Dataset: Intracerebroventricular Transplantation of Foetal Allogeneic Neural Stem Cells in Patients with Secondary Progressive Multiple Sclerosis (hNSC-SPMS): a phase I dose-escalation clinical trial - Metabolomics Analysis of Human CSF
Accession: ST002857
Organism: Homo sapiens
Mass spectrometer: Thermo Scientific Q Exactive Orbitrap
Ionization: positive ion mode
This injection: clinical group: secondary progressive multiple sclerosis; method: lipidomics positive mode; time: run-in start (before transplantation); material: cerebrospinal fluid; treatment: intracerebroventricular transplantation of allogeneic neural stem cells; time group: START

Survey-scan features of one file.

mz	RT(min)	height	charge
478.281	4.55	5.1e4	-
226.180	4.55	3.8e4	-
504.208	4.55	2.6e4	-
661.358	4.55	2.2e4	-
240.076	4.55	1.6e4	-
231.068	4.55	1.5e4	-
284.186	4.55	1.5e4	-
247.051	4.57	1.7e5	-
436.234	4.57	1.3e5	1
299.164	4.57	6.1e4	-
274.274	4.57	5.7e4	-
252.168	4.57	4.7e4	-
441.176	4.57	4.0e4	-
173.096	4.57	3.9e4	-
401.232	4.57	2.4e4	-
575.320	4.57	2.3e4	-
359.186	4.57	1.5e4	-
454.236	4.57	1.4e4	-
362.104	4.57	1.3e4	-
311.314	4.57	1.3e4	-
525.189	4.60	3.9e4	-
290.269	4.60	3.6e4	-
702.400	4.60	3.4e4	-
538.317	4.60	2.5e4	-
734.390	4.60	2.2e4	-
394.346	4.60	1.7e4	-
288.066	4.60	1.4e4	-
526.317	4.62	1.8e5	-
251.128	4.62	5.7e4	-
480.323	4.62	2.8e4	-
457.199	4.62	1.9e4	-
158.154	4.62	1.8e4	-
342.178	4.62	1.7e4	-
300.079	4.62	1.3e4	-
169.170	4.64	2.2e5	-
461.290	4.64	1.3e5	-
130.159	4.64	1.2e5	-
135.081	4.64	1.1e5	-
141.139	4.64	8.9e4	-
574.317	4.64	5.5e4	-
225.196	4.64	4.6e4	-
720.410	4.64	4.0e4	-
184.170	4.64	3.9e4	-
501.234	4.64	2.8e4	-
479.186	4.64	2.7e4	-
383.222	4.64	2.2e4	-
527.186	4.64	1.9e4	-
447.347	4.64	1.8e4	-
614.484	4.64	1.8e4	-
156.139	4.64	1.7e4	-
220.140	4.64	1.6e4	-
460.128	4.64	1.6e4	-
300.168	4.64	1.5e4	-
794.447	4.64	1.5e4	-
520.186	4.64	1.3e4	-
185.129	4.64	1.1e4	-
251.164	4.66	2.5e5	-
437.139	4.66	6.4e4	1
170.154	4.66	3.4e4	-
204.020	4.66	3.3e4	-
430.259	4.66	3.1e4	-
248.035	4.66	3.0e4	-
643.347	4.66	2.7e4	-
470.135	4.66	2.6e4	-
478.192	4.66	2.3e4	-
225.209	4.66	2.1e4	-
496.421	4.66	1.7e4	-
452.395	4.66	1.7e4	-
442.179	4.66	1.6e4	-
401.196	4.66	1.5e4	-
528.323	4.66	1.5e4	-
479.320	4.68	1.5e5	-
212.037	4.68	2.4e4	-
387.181	4.68	2.1e4	-
762.457	4.68	1.6e4	-
444.151	4.68	1.5e4	-
549.235	4.68	1.5e4	-
432.238	4.68	1.2e4	-
435.142	4.70	1.4e5	-
472.132	4.70	2.3e4	-
450.249	4.70	2.3e4	-
672.242	4.70	1.1e4	-
462.161	4.73	5.9e4	1
451.120	4.73	5.6e4	-
271.051	4.73	4.3e4	-
209.201	4.73	4.2e4	-
478.139	4.73	3.5e4	-
433.109	4.73	2.7e4	-
220.170	4.73	1.7e4	-
459.187	4.75	1.2e5	1
678.364	4.75	4.3e4	-
255.104	4.75	3.9e4	-
282.123	4.75	2.5e4	-
213.057	4.75	2.4e4	-
205.067	4.75	2.4e4	-
238.070	4.75	2.1e4	-
175.064	4.77	1.8e5	-
159.033	4.77	1.8e5	-
140.002	4.77	1.7e5	-
301.045	4.77	1.6e5	-
218.107	4.77	1.6e5	-
235.122	4.77	1.6e5	-
218.070	4.77	1.5e5	1
319.056	4.77	1.4e5	-
237.138	4.77	1.4e5	-
177.080	4.77	1.2e5	-
342.072	4.77	1.2e5	-
303.078	4.77	1.1e5	-
260.154	4.77	1.1e5	-
326.094	4.77	1.1e5	-
217.111	4.77	1.0e5	-
237.101	4.77	9.6e4	-
158.049	4.77	8.9e4	-
146.154	4.77	8.8e4	-
277.169	4.77	8.2e4	-
279.185	4.77	7.5e4	-
249.254	4.77	7.3e4	-
216.091	4.77	6.9e4	-
475.165	4.77	6.7e4	-
236.073	4.77	6.2e4	-
345.100	4.77	6.0e4	-
321.080	4.77	6.0e4	-
279.112	4.77	5.9e4	-
204.090	4.77	5.3e4	-
473.265	4.77	5.3e4	-
179.048	4.77	5.3e4	-
261.155	4.77	5.2e4	-
239.126	4.77	5.1e4	-
258.138	4.77	5.0e4	-
235.238	4.77	4.9e4	-
241.123	4.77	4.8e4	-
256.184	4.77	4.7e4	-
199.039	4.77	4.7e4	-
496.341	4.77	4.6e4	-
201.109	4.77	4.6e4	-
195.054	4.77	4.5e4	-
247.114	4.77	4.2e4	-
198.080	4.77	4.1e4	-
199.076	4.77	4.0e4	-
323.077	4.77	4.0e4	-
156.033	4.77	3.5e4	-
222.065	4.77	3.3e4	-
230.248	4.77	3.2e4	-
222.093	4.77	3.0e4	-
550.629	4.77	3.0e4	-
266.145	4.77	2.6e4	-
524.372	4.77	2.5e4	-
368.425	4.77	2.4e4	-
224.098	4.77	1.9e4	-
181.029	4.79	2.1e5	-
161.066	4.79	1.8e5	-
165.051	4.79	1.7e5	-
178.050	4.79	1.7e5	-
185.083	4.79	1.5e5	-
220.028	4.79	1.4e5	-
158.012	4.79	1.3e5	-
241.086	4.79	1.2e5	-
161.015	4.79	1.1e5	-
241.036	4.79	1.0e5	-
155.996	4.79	1.0e5	-
175.986	4.79	8.9e4	-
140.986	4.79	8.4e4	-
143.055	4.79	7.8e4	-
305.110	4.79	7.8e4	-
160.017	4.79	7.4e4	-
201.098	4.79	7.4e4	-
180.046	4.79	7.1e4	-
140.996	4.79	7.0e4	-
319.018	4.79	6.4e4	-
176.983	4.79	6.3e4	-
237.064	4.79	5.7e4	-
379.075	4.79	5.7e4	-
142.035	4.79	5.4e4	-
216.053	4.79	5.3e4	-
158.973	4.79	5.3e4	-
179.077	4.79	4.8e4	-
238.061	4.79	4.1e4	-
261.181	4.79	4.1e4	-
222.005	4.79	3.0e4	-
216.028	4.79	3.0e4	-
679.014	4.79	1.4e4	-
141.984	4.81	1.5e5	-
181.015	4.81	1.3e5	-
197.022	4.81	9.6e4	-
157.975	4.81	7.1e4	-
175.001	4.81	6.4e4	-
183.010	4.81	6.3e4	-
182.022	4.81	5.5e4	-
160.007	4.81	5.3e4	-
257.933	4.81	4.3e4	-
177.981	4.81	3.8e4	-
370.247	4.81	1.9e4	-
280.954	4.83	5.5e4	-
146.165	4.83	4.2e4	-
362.958	4.83	2.9e4	-
233.150	4.86	2.4e4	-
306.852	4.86	1.3e4	-
278.179	4.90	1.1e4	-
379.131	4.90	9.2e3	-
